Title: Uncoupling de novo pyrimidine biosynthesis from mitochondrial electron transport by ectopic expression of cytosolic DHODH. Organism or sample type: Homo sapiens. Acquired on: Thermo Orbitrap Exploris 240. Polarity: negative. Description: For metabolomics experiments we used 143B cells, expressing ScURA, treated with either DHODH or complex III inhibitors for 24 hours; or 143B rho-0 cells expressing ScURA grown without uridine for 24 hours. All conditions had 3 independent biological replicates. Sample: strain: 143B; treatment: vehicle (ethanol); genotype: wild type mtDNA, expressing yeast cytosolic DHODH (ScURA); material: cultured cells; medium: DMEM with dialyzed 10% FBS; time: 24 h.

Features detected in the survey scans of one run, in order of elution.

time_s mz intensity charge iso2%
956 82.030 1.8e5 - -
956 410.858 3.2e5 - -
956 74.993 9.6e4 - -
957 60.986 5.1e5 - -
957 608.805 2.0e5 - -
957 85.030 1.8e5 - -
957 281.161 1.4e5 - -
958 432.840 3.9e5 - -
958 60.979 1.2e5 - -
959 394.884 7.9e5 - -
959 636.794 2.4e5 - -
959 98.967 2.4e5 - -
959 630.786 2.2e5 - -
959 111.020 9.3e4 - -
960 416.866 6.2e5 - -
960 252.905 2.3e5 - -
962 253.217 2.0e5 - -
963 586.822 2.4e5 - -
965 374.878 2.0e5 - -
965 281.249 1.6e5 - -
966 592.830 3.8e5 - -
966 269.249 1.1e5 - -
967 101.061 1.4e6 - -
967 216.925 2.5e5 - -
967 157.087 1.3e5 - -
968 78.959 4.3e5 - -
968 199.134 1.4e5 - -
968 784.767 1.3e5 - -
969 218.921 4.0e5 - -
969 117.019 2.0e5 - -
969 82.030 1.6e5 - -
969 143.071 1.1e5 - -
970 156.946 1.5e6 - -
970 388.876 2.2e5 - -
971 74.025 2.2e5 - -
971 129.056 1.5e5 - -
971 102.064 9.0e4 - -
971 564.841 2.0e5 - -
971 249.885 1.8e5 - -
972 570.849 5.8e5 - -
972 281.161 1.3e5 - -
972 89.043 1.0e5 - -
974 83.025 2.3e5 - -
976 60.009 1.5e6 - -
976 157.123 1.8e5 - -
976 194.906 1.5e5 - -
976 185.118 1.4e5 - -
977 293.176 1.4e5 - -
977 270.907 1.1e5 - -
978 60.975 1.4e5 - -
979 396.860 1.1e5 - -
981 254.929 1.5e5 - -
981 71.014 1.3e5 - -
982 226.863 3.8e5 - -
982 102.064 1.3e5 - -
983 156.946 1.4e6 - -
983 83.025 4.2e5 - -
983 117.019 2.2e5 - -
983 68.014 1.7e5 - -
983 790.777 1.2e5 - -
984 768.794 2.0e5 - -
986 61.005 1.9e5 - -
986 82.030 1.4e5 - -
987 61.000 5.1e5 - -
987 226.864 3.5e5 - -
988 636.794 1.2e5 - -
989 101.024 3.0e5 - -
990 214.937 5.0e5 - -
990 60.987 5.0e5 - -
990 241.217 1.5e5 - -
990 416.853 1.2e5 - -
990 93.001 1.1e5 - -
991 61.004 1.8e5 - -
992 116.929 7.7e5 - -
992 194.906 3.5e5 - -
992 74.994 1.2e5 - -
993 255.237 1.7e5 - -
994 372.902 1.3e6 - -
995 129.056 1.9e5 - -
997 269.212 5.0e5 - -
997 281.249 1.8e5 - -
997 82.030 1.8e5 - -
997 586.813 1.5e5 - -
997 281.161 1.4e5 - -
998 157.124 2.6e5 - -
998 257.240 2.3e5 - -
998 98.967 2.0e5 - -
999 61.006 1.6e5 - -
1000 94.993 2.4e5 - -
1001 61.000 5.6e5 - -
1001 102.064 1.0e5 - -
1001 350.913 1.5e5 - -
1002 176.961 2.6e5 - -
1004 184.961 1.5e5 - -
1005 96.009 8.6e4 - -
1006 61.000 5.8e5 - -
1006 281.161 1.2e5 - -
1007 60.987 7.1e5 - -
1007 191.020 4.9e5 - -
1007 724.831 3.4e5 - -
1008 116.929 1.3e6 - -
1008 274.882 1.2e6 - -
1008 60.999 4.1e5 - -
1009 61.000 4.0e5 - -
1009 254.929 1.7e5 - -
1011 548.866 9.7e5 - -
1011 226.863 4.4e5 - -
1011 82.030 1.6e5 - -
1012 768.795 1.8e5 - -
1013 131.071 1.0e5 - -
1014 526.884 8.7e5 - -
1014 61.998 7.5e5 - -
1014 60.987 4.1e5 - -
1014 234.936 2.5e5 - -
1014 394.871 2.4e5 - -
1014 60.968 1.5e5 - -
1015 86.975 6.5e5 - -
1015 297.244 2.5e5 - -
1015 746.813 2.3e5 - -
1015 185.118 1.5e5 - -
1015 550.842 1.3e5 - -
1016 60.999 5.5e5 - -
1016 293.176 1.3e5 - -
1016 272.924 3.1e5 - -
1016 115.040 2.8e5 - -
1016 592.817 1.4e5 - -
1017 396.860 1.6e5 - -
1017 350.913 1.2e5 - -
1019 109.041 2.3e5 - -
1019 184.961 1.7e5 - -
1019 93.001 1.0e5 - -
1020 570.836 1.6e5 - -
1021 61.005 1.9e5 - -
1021 281.161 1.6e5 - -
1021 647.839 1.4e5 - -
1021 74.993 1.1e5 - -
1022 156.946 1.2e6 - -
1023 374.878 2.5e5 - -
1023 614.812 1.8e5 - -
1023 297.244 1.5e5 - -
1024 230.914 3.0e5 - -
1024 372.890 2.8e5 - -
1024 388.867 2.1e5 - -
1025 234.923 2.8e5 - -
1026 241.217 2.0e5 - -
1027 90.971 2.5e5 - -
1028 156.946 1.3e6 - -
1028 165.041 2.1e5 - -
1028 129.056 2.0e5 - -
1028 410.849 2.0e5 - -
1029 94.992 1.9e5 - -
1030 85.030 2.0e5 - -
1032 256.918 1.9e5 - -
1032 80.965 3.5e5 - -
1032 185.155 1.6e5 - -
1032 61.005 1.5e5 - -
1032 117.019 1.4e5 - -
1032 61.012 1.1e5 - -
1033 60.986 6.9e5 - -
1033 227.202 2.9e5 - -
1033 396.860 1.4e5 - -
1035 87.009 2.4e5 - -
1035 281.249 2.4e5 - -
1035 156.943 1.3e5 - -
1039 94.993 1.9e5 - -
1039 255.237 1.7e5 - -
1040 61.000 5.8e5 - -
1040 109.041 4.1e5 - -
1040 276.911 9.8e4 - -
1041 60.990 6.0e5 - -
1041 270.907 1.6e5 - -
1041 432.831 1.2e5 - -
1043 89.024 3.6e5 - -
1043 162.960 1.9e5 - -
1043 184.961 1.3e5 - -
1044 226.862 4.4e5 - -
1045 60.999 4.4e5 - -
1046 60.987 5.1e5 - -
1046 298.943 1.5e5 - -
1046 274.887 1.1e5 - -
1047 116.929 8.9e5 - -
1047 84.009 1.8e5 - -
1047 212.913 1.2e5 - -
1048 89.043 1.6e5 - -
1051 156.946 8.1e5 - -
1051 235.121 3.7e5 - -
1051 185.118 1.7e5 - -
1053 194.906 1.1e6 - -
1053 100.986 7.0e5 - -
1053 253.217 1.9e5 - -
1053 98.967 1.6e5 - -
1053 102.064 1.2e5 - -
1054 87.045 2.1e5 - -
1054 294.915 1.6e5 - -
1055 278.900 1.4e5 - -
1055 64.001 1.2e5 - -
1056 364.877 2.1e5 - -
1056 237.134 2.1e5 - -
1056 241.217 1.8e5 - -
1056 166.994 1.5e5 - -
